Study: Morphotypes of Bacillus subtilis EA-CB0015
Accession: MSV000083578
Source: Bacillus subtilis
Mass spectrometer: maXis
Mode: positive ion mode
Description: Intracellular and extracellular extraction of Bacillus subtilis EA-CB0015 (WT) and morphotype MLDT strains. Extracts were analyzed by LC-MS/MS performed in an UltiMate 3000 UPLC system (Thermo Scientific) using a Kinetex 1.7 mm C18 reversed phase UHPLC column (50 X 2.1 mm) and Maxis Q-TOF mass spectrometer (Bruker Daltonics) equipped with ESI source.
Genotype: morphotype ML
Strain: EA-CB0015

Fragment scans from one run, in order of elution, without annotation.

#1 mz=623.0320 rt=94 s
623.031 [90.7]
558.016 [37.0]
540.006 [100.0]
477.990 [39.4]
475.993 [24.0]
455.986 [21.8]
415.973 [15.2]
413.977 [16.7]
393.970 [23.2]
331.953 [13.0]

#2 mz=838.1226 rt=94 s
645.025 [5.7]
644.014 [21.6]
643.942 [4.4]
623.033 [19.4]
622.029 [100.0]
621.943 [5.8]
219.079 [4.2]
218.101 [7.7]
217.097 [56.4]
144.082 [22.1]

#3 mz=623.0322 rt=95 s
623.031 [84.5]
558.015 [30.5]
540.005 [100.0]
477.988 [37.8]
475.994 [24.3]
455.986 [20.7]
415.971 [14.2]
413.976 [15.1]
393.969 [23.1]
331.952 [13.1]

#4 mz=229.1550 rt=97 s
213.041 [13.5]
212.038 [100.0]
209.135 [6.9]
172.005 [8.7]
158.094 [11.0]
158.031 [10.8]
149.104 [11.9]
119.087 [8.2]
108.048 [7.3]
100.020 [8.7]

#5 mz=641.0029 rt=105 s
602.026 [100.0]
601.933 [6.0]
582.008 [10.4]
518.003 [6.2]
455.988 [10.7]
314.818 [5.9]
245.115 [10.6]
186.085 [6.1]
129.082 [7.4]
127.023 [6.0]

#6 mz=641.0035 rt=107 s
602.021 [100.0]
582.019 [10.0]
524.172 [7.7]
473.106 [6.8]
462.153 [6.5]
455.974 [7.7]
455.555 [6.2]
347.100 [6.1]
344.029 [7.3]
173.122 [6.1]

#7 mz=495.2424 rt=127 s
281.114 [6.6]
260.115 [16.4]
259.115 [100.0]
245.088 [9.0]
199.056 [6.8]
195.075 [7.7]
166.087 [11.7]
165.057 [6.8]
156.142 [8.4]
114.096 [6.9]

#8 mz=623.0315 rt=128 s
623.031 [89.2]
558.016 [30.4]
540.006 [100.0]
477.989 [40.1]
475.994 [22.8]
455.987 [20.3]
415.974 [14.6]
413.976 [14.0]
393.970 [23.1]
331.955 [11.7]

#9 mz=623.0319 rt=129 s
623.031 [86.5]
558.017 [32.7]
540.006 [100.0]
477.989 [38.3]
475.992 [24.2]
455.988 [20.3]
415.972 [14.8]
413.976 [15.2]
393.970 [23.0]
331.953 [13.9]

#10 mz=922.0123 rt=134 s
922.014 [100.0]
789.992 [2.3]
702.096 [2.5]
622.030 [2.8]
528.273 [2.3]
517.201 [2.1]
404.129 [2.5]
384.077 [2.2]
305.103 [3.3]
301.074 [10.5]

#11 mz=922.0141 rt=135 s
922.013 [100.0]
789.987 [3.6]
696.556 [1.8]
677.985 [3.4]
622.067 [1.9]
600.817 [1.8]
303.074 [2.1]
302.072 [4.2]
301.073 [14.5]
283.113 [1.7]

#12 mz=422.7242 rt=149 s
376.219 [100.0]
328.149 [56.4]
310.146 [35.0]
275.174 [55.0]
258.144 [66.1]
257.166 [35.5]
227.104 [67.6]
199.107 [67.6]
147.115 [40.7]
129.102 [40.0]

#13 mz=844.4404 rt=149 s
844.443 [100.0]
603.324 [10.6]
602.311 [68.5]
456.205 [10.4]
438.202 [12.7]
376.219 [17.3]
328.145 [21.3]
275.172 [16.6]
227.101 [38.2]
225.123 [13.3]

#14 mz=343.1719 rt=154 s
325.191 [89.4]
297.185 [41.4]
255.146 [48.8]
254.153 [100.0]
213.126 [51.2]
212.100 [42.5]
195.091 [62.2]
187.110 [41.2]
159.076 [96.4]
110.074 [78.1]

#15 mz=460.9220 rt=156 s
263.133 [18.6]
230.154 [19.8]
229.155 [100.0]
229.122 [19.4]
215.140 [36.4]
197.128 [17.7]
185.163 [19.0]
171.112 [17.9]
129.101 [23.5]
129.066 [16.6]

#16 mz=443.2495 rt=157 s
240.135 [11.5]
230.155 [19.2]
229.154 [100.0]
187.106 [11.1]
185.096 [17.9]
169.095 [14.0]
156.136 [9.5]
155.082 [9.4]
129.103 [28.9]
116.072 [9.0]

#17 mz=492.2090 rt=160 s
264.142 [28.1]
263.139 [100.0]
245.114 [17.2]
211.147 [16.4]
185.094 [22.6]
185.054 [28.7]
184.073 [19.6]
167.046 [19.6]
136.078 [18.0]
129.103 [23.6]

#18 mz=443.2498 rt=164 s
356.172 [15.0]
309.148 [11.5]
231.102 [10.9]
229.155 [100.0]
226.120 [11.4]
213.089 [15.9]
185.088 [18.6]
169.102 [12.8]
156.137 [15.2]
129.103 [12.3]

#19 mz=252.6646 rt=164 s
226.154 [67.8]
209.143 [30.3]
182.079 [28.7]
175.121 [25.5]
166.086 [44.0]
165.142 [52.3]
144.083 [26.3]
136.078 [100.0]
129.101 [31.9]
120.082 [69.4]

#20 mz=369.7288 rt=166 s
287.134 [50.8]
270.185 [30.2]
242.189 [31.8]
212.104 [28.3]
211.143 [33.7]
190.083 [32.3]
183.150 [100.0]
136.075 [33.5]
129.103 [65.4]
110.073 [34.7]

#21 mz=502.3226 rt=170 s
272.163 [37.4]
215.144 [26.2]
213.158 [100.0]
211.111 [30.9]
203.103 [22.2]
185.166 [92.6]
171.116 [24.1]
159.076 [53.8]
156.138 [28.1]
129.101 [32.4]

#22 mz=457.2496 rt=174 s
360.191 [63.8]
344.162 [26.9]
263.137 [44.8]
247.109 [44.3]
229.156 [100.0]
201.125 [14.4]
183.151 [20.9]
181.104 [15.6]
178.089 [21.4]
126.059 [19.0]

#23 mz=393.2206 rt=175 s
309.178 [32.0]
231.176 [24.6]
230.137 [45.2]
216.126 [41.0]
212.130 [27.8]
136.078 [39.0]
129.107 [27.5]
128.108 [100.0]
120.083 [25.1]
114.094 [57.5]

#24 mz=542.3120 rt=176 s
410.245 [44.9]
393.226 [20.2]
329.182 [25.4]
311.172 [60.4]
254.148 [20.5]
228.135 [29.1]
197.164 [24.9]
171.113 [78.8]
169.134 [37.8]
143.118 [100.0]

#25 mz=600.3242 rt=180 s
284.122 [4.9]
246.114 [9.5]
245.113 [100.0]
244.134 [7.5]
243.135 [37.9]
216.149 [4.6]
215.143 [25.8]
211.146 [6.4]
148.064 [5.5]
129.103 [10.3]

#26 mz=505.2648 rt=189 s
264.141 [18.2]
263.140 [100.0]
217.132 [11.4]
215.140 [15.5]
211.109 [13.1]
209.091 [11.7]
187.105 [12.6]
183.151 [13.1]
166.084 [17.1]
120.080 [14.8]

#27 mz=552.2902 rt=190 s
530.305 [29.4]
529.299 [100.0]
319.161 [88.3]
262.121 [37.5]
235.107 [36.4]
215.103 [40.0]
204.135 [35.7]
187.106 [26.4]
186.126 [29.9]
120.082 [44.0]

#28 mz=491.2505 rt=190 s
263.139 [100.0]
263.106 [13.6]
213.092 [18.6]
201.125 [16.7]
199.182 [11.7]
197.055 [12.3]
185.094 [20.9]
167.082 [14.4]
120.085 [14.4]
116.075 [12.8]

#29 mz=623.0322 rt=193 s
623.032 [92.9]
558.017 [37.6]
540.006 [100.0]
477.989 [38.6]
475.992 [23.9]
455.988 [21.8]
415.973 [14.4]
413.978 [14.5]
393.971 [22.7]
331.953 [14.1]

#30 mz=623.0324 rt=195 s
623.031 [88.5]
558.017 [32.9]
541.008 [11.6]
540.005 [100.0]
477.988 [42.2]
475.993 [24.0]
455.987 [19.9]
415.972 [16.5]
413.975 [17.3]
393.969 [23.0]

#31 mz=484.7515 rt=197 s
440.224 [9.5]
369.184 [5.9]
303.154 [19.8]
302.150 [100.0]
272.137 [29.8]
255.107 [14.4]
227.118 [10.5]
205.097 [24.0]
188.070 [23.5]
112.090 [6.9]

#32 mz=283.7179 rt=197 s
228.161 [16.5]
227.172 [15.4]
226.192 [16.3]
210.162 [6.9]
209.165 [53.1]
130.067 [7.9]
115.095 [9.6]
114.093 [100.0]
113.110 [9.7]
96.081 [9.1]

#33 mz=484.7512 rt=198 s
440.219 [15.9]
303.160 [24.6]
302.148 [100.0]
272.138 [45.2]
255.110 [17.6]
227.114 [32.4]
188.068 [23.0]
183.117 [25.1]
156.073 [13.5]
141.103 [13.6]

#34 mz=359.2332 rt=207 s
359.229 [100.0]
350.232 [15.2]
293.682 [9.7]
284.140 [9.4]
237.151 [6.4]
209.167 [6.8]
208.185 [5.5]
163.037 [6.0]
146.079 [6.6]
96.084 [11.4]

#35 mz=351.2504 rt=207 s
302.146 [11.5]
283.142 [74.5]
188.070 [53.8]
170.100 [11.1]
170.065 [11.2]
169.097 [100.0]
159.090 [13.9]
142.102 [12.9]
141.103 [19.6]
114.092 [44.9]

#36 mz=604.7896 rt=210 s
512.208 [15.8]
495.175 [3.6]
440.218 [4.5]
304.156 [3.1]
303.155 [25.8]
302.151 [100.0]
284.140 [3.4]
211.143 [3.1]
205.098 [19.5]
188.071 [6.4]

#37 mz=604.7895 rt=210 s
592.243 [5.0]
513.209 [4.3]
512.199 [9.7]
380.158 [4.1]
303.152 [25.5]
302.151 [100.0]
284.128 [3.8]
206.101 [5.9]
205.096 [16.9]
188.069 [15.4]

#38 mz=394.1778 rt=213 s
341.242 [11.4]
339.275 [12.9]
322.249 [22.5]
228.160 [19.7]
227.176 [18.4]
226.192 [22.8]
209.166 [50.5]
114.093 [100.0]
113.109 [7.0]
96.084 [9.3]

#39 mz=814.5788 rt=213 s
814.578 [100.0]
814.428 [1.1]

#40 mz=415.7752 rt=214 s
415.776 [100.0]
407.788 [8.6]
406.767 [7.7]
350.236 [6.9]
318.992 [6.4]
294.190 [6.0]
199.186 [6.5]
187.108 [6.4]
166.156 [8.4]
96.079 [6.7]

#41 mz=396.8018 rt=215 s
341.247 [10.0]
339.273 [10.7]
322.250 [23.8]
228.159 [25.8]
226.192 [18.2]
209.166 [35.0]
115.097 [11.6]
114.093 [100.0]
113.109 [6.8]
96.083 [6.7]

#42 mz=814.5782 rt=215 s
814.578 [100.0]
622.042 [2.6]
523.240 [1.7]
509.087 [1.9]
491.128 [2.2]
453.440 [1.7]
375.172 [1.7]
323.144 [2.5]
211.144 [2.8]
157.099 [1.6]

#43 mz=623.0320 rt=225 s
623.033 [89.5]
558.017 [33.5]
541.010 [11.6]
540.006 [100.0]
477.990 [40.7]
475.993 [21.8]
455.986 [19.2]
415.973 [13.9]
413.975 [16.2]
393.970 [24.4]

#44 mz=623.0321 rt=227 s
623.032 [91.6]
558.017 [35.3]
540.007 [100.0]
477.989 [39.7]
475.994 [25.7]
455.987 [20.2]
415.973 [14.0]
413.976 [15.6]
393.971 [23.4]
331.954 [13.0]

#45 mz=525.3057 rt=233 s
408.096 [5.8]
389.228 [6.3]
279.163 [9.8]
262.126 [7.8]
247.149 [19.8]
219.150 [100.0]
219.039 [7.8]
176.103 [6.5]
127.087 [6.8]
120.084 [72.1]

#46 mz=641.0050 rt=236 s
604.040 [8.4]
602.026 [100.0]
601.940 [12.5]
582.010 [25.0]
562.006 [9.8]
540.004 [12.9]
518.000 [8.4]
444.413 [7.8]
411.191 [7.6]
280.140 [8.6]

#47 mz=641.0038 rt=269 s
641.003 [18.9]
603.028 [29.8]
602.025 [100.0]
582.015 [15.8]
547.611 [10.2]
541.987 [10.9]
517.994 [10.9]
391.251 [10.6]
162.094 [10.3]
111.050 [13.1]

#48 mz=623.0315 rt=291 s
623.032 [94.2]
558.018 [34.3]
541.007 [11.4]
540.006 [100.0]
477.989 [43.3]
475.992 [25.5]
455.987 [20.1]
415.973 [15.2]
413.976 [18.6]
393.970 [23.3]

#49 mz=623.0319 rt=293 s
623.031 [90.5]
558.018 [36.3]
540.005 [100.0]
477.989 [39.5]
475.993 [23.9]
455.987 [20.5]
415.971 [14.2]
413.977 [16.6]
393.971 [23.5]
331.955 [12.9]

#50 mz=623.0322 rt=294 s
623.033 [91.2]
558.017 [36.5]
540.007 [100.0]
477.989 [42.1]
475.994 [24.0]
455.987 [22.2]
415.974 [13.9]
413.977 [14.2]
393.971 [23.3]
331.955 [13.8]

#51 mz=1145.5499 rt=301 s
573.259 [29.4]
502.236 [38.6]
423.216 [21.0]
374.169 [32.8]
268.168 [23.7]
262.118 [100.0]
245.091 [87.7]
213.088 [39.5]
183.146 [30.6]
159.091 [93.8]

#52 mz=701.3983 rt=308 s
644.013 [68.0]
356.244 [41.7]
328.250 [47.1]
327.170 [33.3]
309.161 [18.9]
226.214 [18.2]
226.118 [100.0]
198.126 [39.1]
187.147 [28.8]
115.087 [53.5]

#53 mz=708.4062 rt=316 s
370.260 [50.7]
342.263 [18.8]
327.166 [33.8]
240.233 [25.7]
231.099 [20.4]
227.125 [40.9]
226.121 [100.0]
187.145 [19.4]
115.087 [32.7]
102.057 [19.9]

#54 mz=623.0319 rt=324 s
623.032 [90.7]
558.016 [39.0]
541.006 [12.8]
540.006 [100.0]
477.989 [43.1]
475.994 [26.8]
455.986 [26.3]
415.973 [15.7]
413.977 [17.9]
393.969 [28.6]

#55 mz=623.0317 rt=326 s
623.032 [90.2]
558.018 [36.7]
541.010 [11.8]
540.006 [100.0]
477.989 [39.2]
475.993 [27.1]
455.988 [22.4]
415.973 [14.7]
413.976 [15.2]
393.970 [25.5]

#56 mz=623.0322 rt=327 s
623.032 [93.2]
558.017 [37.0]
540.007 [100.0]
477.990 [39.1]
475.993 [22.9]
455.987 [21.1]
415.972 [16.1]
413.977 [14.0]
393.970 [21.8]
331.954 [14.6]

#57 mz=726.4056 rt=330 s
726.402 [39.1]
717.907 [13.2]
520.346 [14.2]
384.274 [41.4]
356.289 [12.0]
255.250 [12.6]
254.247 [35.2]
226.119 [62.1]
115.087 [100.0]
102.057 [50.6]

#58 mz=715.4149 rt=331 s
715.418 [17.7]
384.273 [54.7]
356.279 [27.8]
327.163 [17.0]
254.248 [30.5]
231.099 [17.5]
226.119 [100.0]
198.124 [32.8]
115.088 [49.9]
102.058 [24.8]

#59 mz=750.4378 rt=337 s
741.946 [7.8]
327.167 [21.8]
310.161 [8.3]
309.154 [12.3]
231.107 [9.3]
226.120 [100.0]
198.123 [20.7]
187.142 [8.1]
185.130 [44.6]
115.090 [25.0]

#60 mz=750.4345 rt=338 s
750.426 [14.8]
622.026 [10.7]
327.161 [17.3]
309.154 [14.9]
226.116 [100.0]
198.129 [30.4]
186.135 [12.2]
185.129 [40.7]
140.108 [13.8]
115.089 [28.1]

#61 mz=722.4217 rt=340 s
398.291 [50.9]
370.295 [19.1]
327.171 [28.6]
268.265 [29.2]
231.097 [24.4]
227.122 [26.3]
226.118 [100.0]
198.126 [17.9]
115.089 [44.0]
102.057 [27.2]

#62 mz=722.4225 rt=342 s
398.292 [19.3]
370.292 [33.9]
268.269 [14.1]
231.097 [20.8]
227.118 [21.2]
226.121 [100.0]
198.123 [25.9]
188.143 [17.9]
115.088 [43.6]
102.058 [35.6]

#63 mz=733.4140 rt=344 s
733.410 [27.7]
534.352 [16.9]
398.294 [20.0]
370.297 [15.5]
327.168 [11.1]
268.264 [19.1]
227.122 [12.7]
226.118 [56.2]
115.088 [100.0]
102.057 [74.2]

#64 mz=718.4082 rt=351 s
718.407 [39.9]
534.774 [16.8]
526.262 [15.6]
504.343 [40.9]
368.280 [57.6]
231.096 [15.1]
227.121 [15.5]
226.119 [80.8]
115.089 [100.0]
102.057 [71.1]

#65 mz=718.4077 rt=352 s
718.402 [24.2]
504.336 [19.9]
368.280 [41.6]
327.168 [15.2]
226.117 [43.7]
198.124 [20.1]
187.145 [28.0]
169.134 [13.4]
115.089 [100.0]
102.057 [54.8]

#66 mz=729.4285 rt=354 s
412.303 [47.7]
384.312 [33.7]
330.168 [18.7]
282.281 [37.3]
231.102 [32.9]
227.125 [21.1]
226.120 [100.0]
198.123 [18.3]
115.089 [72.3]
102.057 [35.8]

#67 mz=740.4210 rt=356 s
740.428 [24.6]
548.372 [24.5]
412.309 [27.0]
384.308 [22.4]
327.166 [42.2]
282.279 [35.3]
226.119 [100.0]
198.125 [35.2]
115.089 [75.1]
102.057 [65.2]

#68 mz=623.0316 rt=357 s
623.031 [85.2]
558.017 [38.6]
540.005 [100.0]
477.989 [41.8]
475.993 [25.3]
455.985 [20.1]
415.972 [14.1]
413.977 [17.4]
393.970 [28.3]
331.954 [14.1]

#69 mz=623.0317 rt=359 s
623.031 [95.7]
558.016 [35.6]
541.006 [12.8]
540.007 [100.0]
477.989 [43.2]
475.993 [25.8]
455.988 [22.1]
415.972 [15.0]
413.977 [14.1]
393.970 [23.9]

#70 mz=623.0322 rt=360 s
623.032 [88.8]
558.016 [35.6]
540.006 [100.0]
477.989 [40.6]
475.992 [26.0]
455.987 [22.7]
415.973 [14.1]
413.976 [16.8]
393.971 [23.5]
331.953 [13.2]

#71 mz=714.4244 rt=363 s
383.294 [9.9]
382.290 [26.0]
327.170 [15.9]
309.156 [11.0]
231.096 [34.0]
226.119 [100.0]
203.103 [10.5]
198.123 [24.1]
115.089 [72.8]
102.058 [19.7]

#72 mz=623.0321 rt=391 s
623.032 [81.9]
558.017 [33.4]
540.006 [100.0]
477.989 [40.9]
475.994 [23.4]
455.988 [19.8]
415.973 [16.2]
413.976 [12.8]
393.970 [20.7]
331.953 [13.0]

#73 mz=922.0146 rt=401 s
922.014 [100.0]
789.983 [6.2]
754.872 [5.9]
678.980 [6.6]
512.152 [6.9]
384.949 [5.5]
311.135 [5.9]
279.997 [5.7]
272.941 [6.0]
257.071 [5.7]

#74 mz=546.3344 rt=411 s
431.238 [27.9]
376.170 [15.2]
375.175 [100.0]
321.115 [7.5]
320.112 [9.8]
319.111 [50.5]
263.052 [11.8]
257.996 [4.9]
239.171 [4.7]
122.977 [6.8]

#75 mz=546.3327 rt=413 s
509.275 [6.3]
487.298 [11.7]
432.236 [6.5]
431.232 [12.5]
377.188 [8.0]
376.172 [25.6]
375.172 [100.0]
320.111 [8.1]
319.109 [38.3]
263.042 [10.9]

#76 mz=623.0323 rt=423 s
623.033 [79.1]
558.015 [34.6]
540.007 [100.0]
477.987 [40.0]
475.992 [24.0]
455.987 [23.0]
415.971 [16.4]
413.976 [18.9]
393.971 [22.1]
331.954 [11.7]

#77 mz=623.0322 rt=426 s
623.033 [83.7]
558.018 [36.8]
540.007 [100.0]
477.989 [43.0]
475.992 [22.1]
455.986 [18.1]
413.978 [16.5]
393.970 [24.7]
351.960 [12.2]
331.952 [13.2]

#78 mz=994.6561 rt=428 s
994.650 [46.2]
686.450 [46.9]
685.448 [100.0]
554.364 [40.2]
442.275 [33.3]
441.274 [98.9]
423.286 [49.8]
310.201 [37.9]
229.116 [33.3]
227.173 [67.8]

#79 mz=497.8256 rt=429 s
442.218 [64.8]
441.208 [100.0]
328.205 [84.2]
328.181 [71.7]
227.184 [69.0]
206.914 [62.1]
201.122 [63.5]
199.181 [89.0]
123.006 [53.1]
102.060 [66.9]

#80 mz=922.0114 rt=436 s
922.017 [100.0]
545.143 [5.1]
395.187 [5.6]
387.273 [5.8]
353.268 [11.4]
266.144 [5.1]
258.813 [5.9]
222.895 [6.1]
204.042 [5.2]
198.862 [5.1]

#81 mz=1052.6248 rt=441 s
1052.629 [100.0]
1036.572 [6.2]
1034.606 [11.1]
1030.643 [9.4]
710.435 [9.0]
710.356 [5.6]
670.451 [8.5]
513.702 [5.5]
373.130 [5.7]
258.162 [6.1]

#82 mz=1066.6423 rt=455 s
1066.643 [100.0]
1063.645 [9.6]
1048.675 [8.0]
1048.632 [8.3]
1045.673 [11.9]
1044.666 [9.4]
1022.676 [13.8]
685.458 [8.1]
441.275 [11.0]
342.201 [9.0]

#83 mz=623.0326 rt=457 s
623.032 [91.0]
558.019 [30.5]
541.009 [12.6]
540.006 [100.0]
477.989 [39.5]
475.995 [29.1]
455.989 [17.8]
415.970 [11.8]
413.975 [14.0]
393.970 [20.4]

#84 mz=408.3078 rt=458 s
267.181 [10.5]
266.172 [34.3]
250.179 [100.0]
206.150 [17.9]
192.135 [20.7]
178.122 [39.6]
164.106 [13.5]
150.089 [13.7]
136.074 [9.5]
108.043 [9.9]

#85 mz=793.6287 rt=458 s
406.292 [10.7]
362.302 [10.3]
266.173 [26.9]
251.178 [8.9]
250.178 [100.0]
236.164 [39.1]
221.175 [20.3]
206.151 [12.5]
178.119 [15.0]
164.107 [12.0]

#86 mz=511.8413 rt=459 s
441.269 [40.4]
338.232 [64.8]
328.185 [58.9]
245.188 [37.0]
229.118 [56.5]
227.178 [98.7]
209.191 [74.3]
201.123 [89.6]
199.181 [100.0]
102.056 [41.5]

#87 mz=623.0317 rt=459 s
623.031 [87.8]
558.017 [33.0]
540.006 [100.0]
477.988 [40.2]
475.995 [20.6]
455.988 [20.5]
415.973 [14.9]
413.976 [15.1]
393.971 [20.9]
331.953 [13.4]

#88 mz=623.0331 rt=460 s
623.032 [83.2]
558.018 [29.8]
540.005 [100.0]
477.990 [38.0]
475.993 [24.3]
455.987 [22.2]
415.972 [13.0]
413.976 [15.2]
393.972 [25.9]
331.952 [12.2]

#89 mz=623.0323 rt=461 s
623.032 [80.4]
558.017 [34.1]
540.006 [100.0]
477.991 [39.7]
475.995 [24.7]
455.987 [23.4]
415.972 [19.3]
413.978 [14.5]
393.970 [26.1]
331.952 [11.7]

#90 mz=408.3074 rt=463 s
251.183 [15.7]
250.177 [100.0]
248.159 [12.9]
206.157 [17.8]
192.134 [12.1]
178.121 [46.5]
164.105 [13.6]
150.087 [17.2]
127.026 [11.1]
122.060 [13.3]

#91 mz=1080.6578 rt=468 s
1080.661 [100.0]
1063.635 [10.3]
1062.641 [17.6]
1059.661 [10.6]
1036.703 [10.0]
738.493 [7.3]
685.475 [9.5]
441.267 [7.2]
227.178 [13.0]
225.131 [7.4]

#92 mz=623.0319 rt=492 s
623.034 [86.1]
558.018 [30.1]
540.007 [100.0]
477.990 [44.6]
475.992 [24.5]
455.985 [20.8]
415.972 [14.8]
413.975 [17.4]
393.970 [26.1]
351.958 [13.2]

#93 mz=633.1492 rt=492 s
633.149 [100.0]
358.068 [7.5]
357.068 [20.5]
356.073 [7.3]
355.071 [7.4]
301.059 [10.8]
287.014 [8.0]
227.038 [6.9]
225.043 [10.8]
224.061 [8.9]

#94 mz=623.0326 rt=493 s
623.032 [80.9]
558.016 [35.8]
540.006 [100.0]
477.990 [43.0]
475.993 [25.4]
455.988 [22.4]
415.971 [16.5]
413.976 [21.4]
393.970 [21.9]
331.954 [15.1]

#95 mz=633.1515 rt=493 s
633.148 [100.0]
631.436 [7.8]
357.072 [8.7]
356.071 [7.7]
299.056 [11.0]
287.000 [9.8]
285.013 [9.9]
266.061 [6.5]
225.058 [6.9]
223.062 [13.5]

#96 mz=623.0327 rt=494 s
623.032 [94.6]
558.016 [41.2]
541.010 [12.5]
540.006 [100.0]
477.989 [50.7]
475.996 [26.9]
455.987 [22.4]
415.970 [17.2]
413.977 [20.3]
393.971 [31.3]

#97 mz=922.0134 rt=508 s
922.008 [100.0]
635.444 [3.4]
551.512 [6.0]
438.224 [3.5]
402.229 [3.8]
360.324 [10.1]
325.153 [4.1]
239.126 [3.5]
184.888 [3.6]
107.973 [4.5]

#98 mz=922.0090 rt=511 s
922.004 [100.0]
677.932 [4.4]
466.233 [4.7]
405.349 [4.7]
384.718 [5.0]
313.261 [4.4]
275.051 [4.7]
237.109 [4.5]
163.114 [4.6]
137.096 [4.9]

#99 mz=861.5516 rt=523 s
619.282 [13.2]
563.230 [17.2]
528.302 [18.8]
527.298 [95.0]
472.242 [15.6]
471.238 [79.7]
416.184 [16.0]
415.174 [100.0]
267.117 [17.5]
163.115 [12.3]

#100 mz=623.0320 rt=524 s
623.031 [82.0]
558.017 [40.8]
540.006 [100.0]
477.988 [46.9]
475.994 [26.4]
455.986 [22.7]
415.971 [14.7]
413.975 [16.0]
393.970 [26.1]
331.953 [15.4]

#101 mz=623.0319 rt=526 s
623.031 [85.2]
558.017 [35.0]
540.006 [100.0]
477.988 [40.1]
475.994 [24.0]
455.986 [20.7]
415.973 [19.2]
413.977 [18.5]
393.971 [25.5]
331.954 [15.3]

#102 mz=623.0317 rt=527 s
623.032 [91.5]
558.018 [32.3]
540.005 [100.0]
477.988 [41.3]
475.993 [25.2]
455.987 [26.6]
415.972 [17.9]
413.978 [15.9]
393.970 [30.0]
331.953 [13.4]

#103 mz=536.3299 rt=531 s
421.228 [11.3]
366.172 [15.6]
365.165 [85.0]
327.115 [7.5]
310.108 [17.1]
309.105 [100.0]
282.278 [17.0]
271.055 [5.8]
254.048 [18.7]
253.042 [98.1]

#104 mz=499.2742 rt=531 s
499.276 [100.0]
497.352 [6.1]
299.127 [6.2]
270.175 [6.1]
254.049 [8.0]
171.016 [7.8]
162.142 [7.2]
156.061 [6.4]
125.137 [8.2]
111.047 [11.0]

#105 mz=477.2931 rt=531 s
366.168 [5.0]
365.166 [13.2]
327.125 [3.6]
310.102 [3.1]
309.106 [44.3]
271.052 [5.8]
254.046 [12.9]
253.043 [100.0]
177.015 [4.2]
147.117 [13.1]

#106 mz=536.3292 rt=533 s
366.172 [23.0]
365.167 [67.6]
327.107 [6.3]
310.112 [13.2]
309.106 [90.9]
283.281 [7.2]
282.279 [26.0]
254.049 [8.3]
253.043 [100.0]
147.120 [5.2]

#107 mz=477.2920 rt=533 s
365.162 [28.0]
310.109 [11.2]
309.105 [47.6]
271.053 [13.3]
254.041 [7.5]
253.044 [100.0]
171.014 [7.8]
148.128 [7.7]
147.121 [7.2]
136.067 [6.8]

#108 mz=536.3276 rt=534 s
422.232 [13.6]
365.167 [68.8]
310.107 [17.3]
309.104 [100.0]
299.306 [13.8]
282.280 [78.2]
281.294 [15.9]
271.053 [14.6]
254.045 [10.3]
253.043 [68.3]

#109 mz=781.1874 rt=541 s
781.189 [100.0]
373.101 [9.2]
361.022 [10.3]
360.029 [9.5]
359.024 [12.3]
357.070 [22.1]
356.071 [16.0]
355.072 [11.2]
299.063 [14.8]
285.008 [12.7]

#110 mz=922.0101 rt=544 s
922.006 [100.0]
567.374 [6.9]
342.771 [7.4]
284.833 [6.7]
284.256 [6.6]
259.133 [8.1]
255.123 [7.0]
212.207 [6.8]
190.900 [17.9]
169.049 [7.7]

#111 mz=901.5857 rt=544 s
901.588 [100.0]
660.360 [3.6]
659.375 [7.3]
646.348 [3.0]
645.345 [18.6]
537.492 [3.2]
313.276 [3.2]
299.260 [3.1]
297.121 [3.1]
195.003 [2.5]

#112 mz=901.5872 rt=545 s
901.588 [100.0]
674.367 [2.6]
660.371 [3.0]
659.350 [4.9]
646.359 [3.5]
645.345 [14.2]
631.333 [3.3]
539.495 [4.6]
313.277 [2.7]
299.256 [2.6]

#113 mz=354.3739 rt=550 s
354.375 [100.0]
310.924 [3.7]
279.212 [4.0]
271.283 [3.4]
190.883 [3.5]
149.137 [6.0]
139.042 [3.4]
130.125 [3.9]
116.109 [6.5]
98.101 [3.4]

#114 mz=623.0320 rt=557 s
623.033 [91.9]
558.019 [34.9]
540.006 [100.0]
477.989 [41.3]
475.994 [29.8]
455.990 [21.3]
415.972 [15.5]
413.977 [15.8]
393.969 [27.8]
331.953 [15.5]

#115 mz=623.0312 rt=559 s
623.032 [85.9]
558.015 [34.4]
541.009 [13.2]
540.006 [100.0]
477.990 [37.3]
475.993 [31.1]
455.986 [20.7]
415.973 [18.8]
413.978 [17.9]
393.970 [29.2]

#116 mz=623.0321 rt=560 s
623.033 [90.4]
558.019 [33.0]
540.006 [100.0]
477.988 [38.9]
475.993 [29.4]
455.988 [22.3]
415.973 [17.9]
413.975 [19.2]
393.970 [32.5]
331.954 [13.9]

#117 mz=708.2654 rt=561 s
671.216 [12.9]
670.237 [12.2]
669.237 [48.9]
668.248 [36.5]
667.239 [100.0]
652.210 [7.4]
651.198 [17.0]
435.124 [8.7]
433.121 [9.3]
333.069 [7.6]

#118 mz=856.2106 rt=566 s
856.211 [100.0]
373.106 [8.4]
361.025 [18.0]
360.030 [10.9]
359.028 [14.8]
357.068 [24.9]
356.070 [14.3]
300.068 [9.6]
299.068 [12.0]
286.003 [9.3]
